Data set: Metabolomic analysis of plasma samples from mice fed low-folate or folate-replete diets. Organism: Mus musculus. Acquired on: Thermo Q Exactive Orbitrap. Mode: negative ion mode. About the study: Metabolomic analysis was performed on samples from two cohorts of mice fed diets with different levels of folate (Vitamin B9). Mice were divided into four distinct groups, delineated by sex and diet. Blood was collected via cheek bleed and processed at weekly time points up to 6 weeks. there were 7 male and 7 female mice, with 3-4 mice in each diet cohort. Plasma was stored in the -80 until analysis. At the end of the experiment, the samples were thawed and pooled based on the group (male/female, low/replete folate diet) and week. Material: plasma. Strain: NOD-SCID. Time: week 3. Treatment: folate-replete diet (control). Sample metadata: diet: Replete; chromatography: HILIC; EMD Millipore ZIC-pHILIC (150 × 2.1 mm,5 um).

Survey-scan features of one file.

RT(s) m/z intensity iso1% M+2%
97 321.211 1.1e5 - -
97 96.511 6.8e4 - -
98 909.556 3.8e5 40 -
98 93.621 3.2e5 - -
98 96.288 2.7e5 - -
98 357.281 2.6e5 - -
98 725.515 2.6e5 - -
98 288.239 2.2e5 - -
98 741.531 1.8e5 - -
100 699.500 3.7e5 - -
100 222.163 3.7e5 - -
100 388.156 3.4e5 - -
100 297.281 3.3e5 - -
100 287.231 2.9e5 - -
100 721.484 2.8e5 - -
100 91.065 2.8e5 - -
100 764.566 2.5e5 - -
100 723.498 2.4e5 - -
100 722.518 2.1e5 - -
100 321.244 2.0e5 - -
100 96.735 2.0e5 - -
100 474.367 1.9e5 - -
100 477.396 1.7e5 - -
101 698.491 3.8e5 - -
101 441.254 2.9e5 - -
101 475.380 2.8e5 - -
101 390.241 2.5e5 - -
101 773.540 2.3e5 - -
101 757.563 1.9e5 - -
101 788.527 1.8e5 - -
101 93.732 1.8e5 - -
101 93.844 1.7e5 - -
101 96.399 1.6e5 - -
101 93.619 1.5e5 - -
102 671.469 3.9e5 - -
102 443.318 3.6e5 - -
102 332.268 3.5e5 - -
102 471.349 3.2e5 - -
102 255.343 3.2e5 - -
102 726.516 3.0e5 - -
102 792.547 2.3e5 - -
102 94.069 2.0e5 - -
102 673.485 1.9e5 - -
102 125.899 1.9e5 - -
102 519.407 1.8e5 - -
102 430.378 1.8e5 - -
102 432.223 1.8e5 - -
102 277.720 1.7e5 - -
103 419.318 3.2e5 - -
103 473.365 3.1e5 - -
103 70.314 2.8e5 - -
103 571.168 2.7e5 - -
103 695.471 2.2e5 - -
103 767.548 2.2e5 - -
103 325.276 1.8e5 - -
103 433.334 1.6e5 - -
103 79.957 1.6e5 - -
103 233.184 1.4e5 - -
103 94.180 1.1e5 - -
104 738.511 3.2e5 59 -
104 293.213 3.2e5 - -
104 281.123 2.7e5 - -
104 210.163 2.6e5 - -
104 449.365 2.5e5 - -
104 224.179 2.3e5 - -
104 71.013 1.6e5 - -
104 71.013 1.0e5 - -
105 421.334 4.0e5 - -
105 447.349 3.9e5 - -
105 275.202 3.8e5 - -
105 196.985 3.5e5 - -
105 761.551 3.4e5 - -
105 319.229 2.6e5 - -
105 205.160 2.5e5 - -
105 790.544 2.3e5 - -
105 700.505 2.3e5 - -
105 774.547 2.2e5 - -
105 393.302 1.8e5 - -
105 264.161 1.7e5 - -
105 784.591 1.7e5 - -
105 337.332 1.5e5 - -
105 381.233 1.4e5 - -
105 91.178 1.4e5 - -
106 125.900 3.7e5 - -
106 746.516 3.5e5 - -
106 291.037 3.4e5 - -
106 195.176 2.6e5 - -
106 307.159 2.6e5 - -
106 461.328 2.5e5 - -
106 750.550 2.4e5 - -
106 742.542 2.0e5 - -
106 247.171 1.8e5 - -
106 196.147 1.5e5 - -
108 756.560 4.0e5 - -
108 231.168 4.0e5 - -
108 417.302 3.5e5 - -
108 389.271 1.8e5 - -
108 714.512 1.6e5 - -
108 93.845 1.3e5 - -
109 223.029 4.2e5 - -
